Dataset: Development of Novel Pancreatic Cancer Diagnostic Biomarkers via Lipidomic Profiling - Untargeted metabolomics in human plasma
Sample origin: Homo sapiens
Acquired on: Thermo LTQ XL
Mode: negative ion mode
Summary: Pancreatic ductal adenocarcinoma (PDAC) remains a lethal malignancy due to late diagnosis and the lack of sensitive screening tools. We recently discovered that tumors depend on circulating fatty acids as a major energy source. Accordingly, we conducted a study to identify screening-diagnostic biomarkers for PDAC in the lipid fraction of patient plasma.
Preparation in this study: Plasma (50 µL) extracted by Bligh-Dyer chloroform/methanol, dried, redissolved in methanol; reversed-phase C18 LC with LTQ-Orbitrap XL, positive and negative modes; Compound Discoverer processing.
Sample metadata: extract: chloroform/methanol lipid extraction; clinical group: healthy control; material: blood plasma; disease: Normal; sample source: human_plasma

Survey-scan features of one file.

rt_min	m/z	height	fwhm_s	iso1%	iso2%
5.87	446.374	1.7e4	9	-	-
5.88	792.551	1.7e4	8	-	-
5.89	593.403	1.6e4	3	-	-
5.91	102.957	1.8e4	14	-	-
5.93	180.972	1.1e5	26	-	-
5.93	384.933	1.6e4	8	-	-
5.94	248.959	1.3e5	14	-	-
5.94	316.946	5.5e4	12	-	-
5.94	729.610	4.6e4	6	57	-
5.95	112.985	5.8e5	26	-	-
5.96	709.643	1.9e4	4	-	-
6.01	787.517	2.1e4	6	-	-
6.02	719.530	1.8e5	7	43	10
6.07	653.580	3.2e4	6	45	-
6.14	745.546	1.7e5	8	45	11
6.15	813.533	1.8e4	9	-	-
6.17	128.975	1.0e4	13	-	-
6.21	554.476	2.2e4	5	-	-
6.22	113.989	8.2e3	7	-	-
6.23	180.972	7.7e4	18	-	-
6.25	145.757	7.4e3	6	-	-
6.26	316.946	2.6e4	9	-	-
6.26	798.524	1.5e4	5	-	-
6.28	248.959	8.0e4	11	-	-
6.30	771.561	1.1e4	3	-	-
6.32	760.554	1.3e4	3	-	-
6.32	115.164	1.0e4	16	-	-
6.34	580.492	2.1e4	6	-	-
6.36	733.545	8.7e4	7	41	-
6.37	774.524	2.4e4	8	56	-
6.40	154.974	5.9e4	44	-	-
6.40	157.011	2.1e4	20	-	-
6.40	250.144	1.6e4	39	-	-
6.40	218.971	1.5e4	41	-	-
6.45	800.539	3.3e4	7	48	-
6.45	744.559	2.0e4	5	-	-
6.47	172.966	9.7e3	11	-	-
6.50	850.555	2.0e4	10	-	-
6.51	128.974	1.8e4	19	-	-
6.54	824.539	6.1e4	7	48	-
6.59	110.984	2.4e4	22	-	-
6.62	826.555	4.4e4	5	47	-
6.73	747.562	1.9e5	10	43	11
6.82	850.556	5.3e4	8	55	15
6.87	773.577	1.8e4	7	44	-
6.89	776.540	1.3e4	6	-	-
6.90	115.149	6.5e3	6	-	-
6.97	826.556	6.6e4	9	50	16
6.97	102.976	4.4e4	26	-	-
6.97	582.508	3.2e4	8	36	-
7.03	852.572	6.2e3	5	-	-
7.05	115.150	6.7e3	11	-	-
7.13	128.975	3.6e4	30	-	-
7.15	802.556	7.9e4	14	48	14
7.15	91.004	8.3e3	17	-	-
7.15	115.146	6.2e3	9	-	-
7.23	746.509	1.3e4	8	-	-
7.26	828.571	5.5e4	18	49	13
7.26	110.984	2.7e4	16	-	-
7.28	139.007	6.9e3	15	-	-
7.31	810.562	1.2e4	5	-	-
7.31	145.726	5.6e3	8	-	-
7.32	852.571	1.2e4	6	-	-
7.41	722.508	5.0e5	5	43	10
7.41	772.524	2.3e4	5	-	-
7.41	496.324	1.5e4	3	-	-
7.51	112.985	1.6e6	7	-	-
7.51	748.524	1.0e6	6	48	13
7.51	698.509	2.6e5	4	40	-
7.51	140.994	1.3e5	5	-	-
7.51	343.993	4.9e4	7	-	-
7.51	180.972	4.1e4	5	-	-
7.51	115.138	3.4e4	2	-	-
7.51	581.524	3.3e4	3	-	-
7.52	495.322	7.8e4	5	-	-
7.52	469.322	5.6e4	10	-	-
7.53	724.525	5.2e4	3	-	-
7.63	775.592	5.8e4	8	45	-
7.63	838.593	1.1e4	6	-	-
7.67	854.587	7.2e3	4	-	-
7.68	778.556	1.6e4	6	49	-
7.70	878.586	1.3e4	5	-	-
7.76	128.975	5.2e4	7	-	-
7.76	102.976	4.7e4	9	-	-
7.76	250.144	1.4e4	66	-	-
7.76	91.004	8.6e3	19	-	-
7.80	804.573	9.1e4	13	48	12
7.96	854.588	5.3e4	11	51	15
7.96	610.538	6.7e3	7	-	-
7.97	766.534	6.4e3	4	-	-
8.13	115.134	5.9e3	8	-	-
8.17	831.590	4.1e4	19	31	-
8.17	91.004	7.1e3	9	-	-
8.21	830.586	8.4e4	19	-	-
8.26	774.540	1.5e4	8	48	-
8.31	218.971	1.3e4	10	-	-
8.31	700.525	1.1e4	5	-	-
8.31	172.966	9.3e3	9	-	-
8.32	112.985	3.2e5	11	-	-
8.32	180.972	3.7e4	8	-	-
8.32	248.959	2.8e4	6	-	-
8.32	157.011	8.4e3	5	-	-
8.34	788.577	1.3e4	6	-	-
8.35	818.586	1.4e4	7	-	-
8.43	750.540	5.9e4	11	53	13
8.44	102.975	1.2e4	8	-	-
8.54	856.603	5.7e4	15	54	15
8.61	790.593	1.0e4	11	-	-
8.66	157.011	1.1e4	13	-	-
8.67	180.972	6.2e4	15	-	-
8.67	248.959	5.8e4	11	-	-
8.67	726.540	4.2e4	8	44	-
8.67	118.992	1.2e4	114	-	-
8.70	316.946	1.9e4	10	-	-
8.72	172.966	9.8e3	27	-	-
8.72	139.007	9.4e3	60	-	-
8.73	112.985	4.1e5	26	-	-
8.73	158.978	4.3e4	23	-	-
8.73	840.608	1.9e4	7	56	-
8.73	218.971	1.5e4	29	-	-
8.85	803.624	7.6e4	10	44	11
8.88	110.984	4.0e4	41	-	-
8.91	829.639	2.7e4	25	53	-
8.94	806.587	1.3e4	6	-	-
9.03	832.602	6.3e4	17	49	15
9.08	102.975	1.3e4	10	-	-
9.08	250.143	8.7e3	26	-	-
9.09	91.004	8.3e3	9	-	-
9.19	855.655	4.2e4	16	55	-
9.23	638.570	2.1e4	10	-	-
9.32	139.007	9.4e3	15	-	-
9.40	129.975	1.1e4	9	-	-
9.41	238.930	1.1e4	13	-	-
9.44	858.617	1.5e4	10	-	-
9.49	664.585	2.5e4	12	39	-
9.61	817.639	4.2e4	10	61	-
9.61	690.601	3.5e4	10	-	-
9.61	343.993	2.1e4	69	-	-
9.61	162.982	2.0e4	186	-	-
9.61	218.971	1.6e4	60	-	-
9.62	118.992	1.2e4	24	-	-
9.72	728.556	1.2e4	6	-	-
9.74	828.653	1.5e4	6	-	-
9.78	238.931	1.1e4	10	-	-
9.80	157.011	2.4e4	62	-	-
9.80	854.667	1.4e4	7	-	-
9.80	139.007	1.2e4	25	-	-
9.85	844.659	2.2e4	15	-	-
9.90	843.656	4.2e4	16	-	-
9.97	652.585	1.5e4	6	-	-
10.07	170.944	1.0e4	8	-	-
10.09	174.955	2.0e4	23	-	-
10.12	112.985	7.9e5	61	2	-
10.12	248.959	2.4e5	36	4	-
10.12	180.972	1.9e5	59	-	-
10.12	316.946	1.2e5	20	-	-
10.12	384.933	4.3e4	18	-	-
10.12	102.957	2.9e4	22	-	-
10.12	129.975	1.7e4	22	-	-
10.12	452.921	1.4e4	13	-	-
10.13	238.931	1.9e4	18	-	-
10.16	306.918	1.2e4	13	-	-
10.32	110.984	3.6e4	22	-	-
10.33	831.654	5.5e4	18	50	14
10.33	128.974	2.8e4	21	-	-
10.33	678.600	1.5e4	10	-	-
10.36	859.677	9.3e3	14	-	-
10.38	102.975	8.6e3	7	-	-
10.44	857.670	6.3e4	35	-	-
10.50	858.673	3.5e4	35	-	-
10.51	118.992	1.0e4	17	-	-
10.54	139.007	9.6e3	33	-	-
10.73	218.971	1.3e4	39	-	-
10.75	157.011	1.2e4	15	-	-
10.87	666.600	6.9e4	13	44	-
10.89	693.620	3.0e4	14	-	-
10.94	692.615	5.7e4	15	-	-
11.05	249.963	1.2e4	17	-	-
11.09	129.975	1.7e4	25	-	-
11.13	238.931	2.3e4	28	-	-
11.14	384.933	5.4e4	26	-	-
11.14	452.921	1.9e4	22	-	-
11.14	306.918	1.6e4	23	-	-
11.14	170.944	1.1e4	7	-	-
11.16	242.943	1.3e4	9	-	-
11.25	693.619	2.0e4	12	-	-
11.36	845.670	6.2e4	16	54	-
11.40	913.657	1.1e4	6	-	-
11.51	218.971	1.6e4	15	-	-
11.51	856.683	1.5e4	6	-	-
11.64	174.956	4.5e4	51	-	-
11.64	157.011	3.6e4	5	-	-
11.64	162.982	2.5e4	40	-	-
11.65	248.959	4.0e5	50	-	-
11.65	102.957	4.9e4	43	-	-
11.65	238.931	4.4e4	43	-	-
11.65	129.975	3.3e4	42	-	-
11.65	343.993	2.1e4	77	-	-
11.65	170.944	1.8e4	13	-	-
11.90	316.946	2.3e5	49	-	-
11.90	384.933	1.0e5	45	-	-
11.90	680.617	9.2e4	12	48	-
11.90	452.920	4.0e4	45	-	-
11.90	306.918	2.8e4	44	-	-
11.90	242.943	2.2e4	48	-	-
11.90	249.963	1.8e4	43	-	-
12.13	343.993	1.5e4	25	-	-
12.44	859.686	6.6e4	20	50	-
12.44	110.984	2.7e4	26	-	-
12.44	162.982	1.3e4	31	-	-
12.50	218.971	1.6e4	27	-	-
12.52	172.966	1.2e4	15	-	-
12.52	927.673	1.1e4	11	-	-
12.59	694.632	1.9e4	12	-	-
12.91	170.944	1.5e4	14	-	-
13.07	694.631	1.6e5	16	48	11
13.07	684.602	2.5e4	13	-	-
13.36	157.011	2.9e4	82	-	-
14.60	157.011	1.8e4	6	-	-
15.01	306.917	4.7e4	197	-	-
15.02	157.011	3.1e4	72	-	-
15.02	170.944	2.7e4	223	-	-
15.76	310.930	1.7e4	9	-	-
16.23	249.963	2.0e4	268	-	-
16.26	104.954	1.8e4	7	-	-
16.41	157.011	1.7e4	8	-	-
16.91	240.927	1.9e4	16	-	-
17.14	374.905	2.1e4	172	-	-
17.19	139.007	2.5e4	24	-	-
17.31	343.993	3.2e4	16	-	-
17.43	384.933	1.9e5	188	-	-
17.43	452.921	8.2e4	29	-	-
17.48	316.946	4.1e5	123	-	-
17.48	113.989	4.5e4	18	-	-
17.54	226.965	1.3e5	8	-	-
17.55	158.978	1.5e5	8	-	-
17.55	294.952	6.6e4	8	-	-
17.58	304.913	4.4e4	3	-	-
17.65	128.975	7.9e4	46	-	-
17.76	104.954	3.8e4	4	-	-
17.81	343.993	8.0e4	59	-	-
17.81	218.971	5.0e4	25	-	-
17.81	178.957	4.8e4	19	-	-
17.89	170.944	5.4e4	5	-	-
17.99	162.982	4.5e4	9	-	-
18.12	91.004	3.2e5	3	-	-
18.18	162.982	4.1e4	5	-	-
18.33	89.024	8.0e4	13	-	-
18.35	91.004	3.2e5	2	-	-
18.35	170.944	6.8e4	32	-	-
18.35	162.982	6.0e4	8	-	-
18.55	96.960	4.3e4	6	-	-
18.63	170.944	5.3e4	5	-	-
18.67	96.960	5.2e4	5	-	-
18.68	89.024	6.1e4	22	-	-
18.80	306.918	5.0e4	6	-	-
18.87	170.944	4.8e4	8	-	-
19.01	306.918	4.6e4	9	-	-
19.07	104.954	6.7e4	108	-	-
19.07	89.024	6.4e4	14	-	-
19.09	96.960	5.6e4	9	-	-
19.29	170.944	4.7e4	10	-	-
19.42	91.004	2.7e5	5	-	-
19.42	96.960	5.9e4	5	-	-
19.51	91.004	2.8e5	5	-	-
19.51	306.918	6.1e4	33	-	-
19.51	170.944	5.4e4	7	-	-
19.72	162.982	6.7e4	5	-	-
19.73	89.024	8.4e4	31	-	-
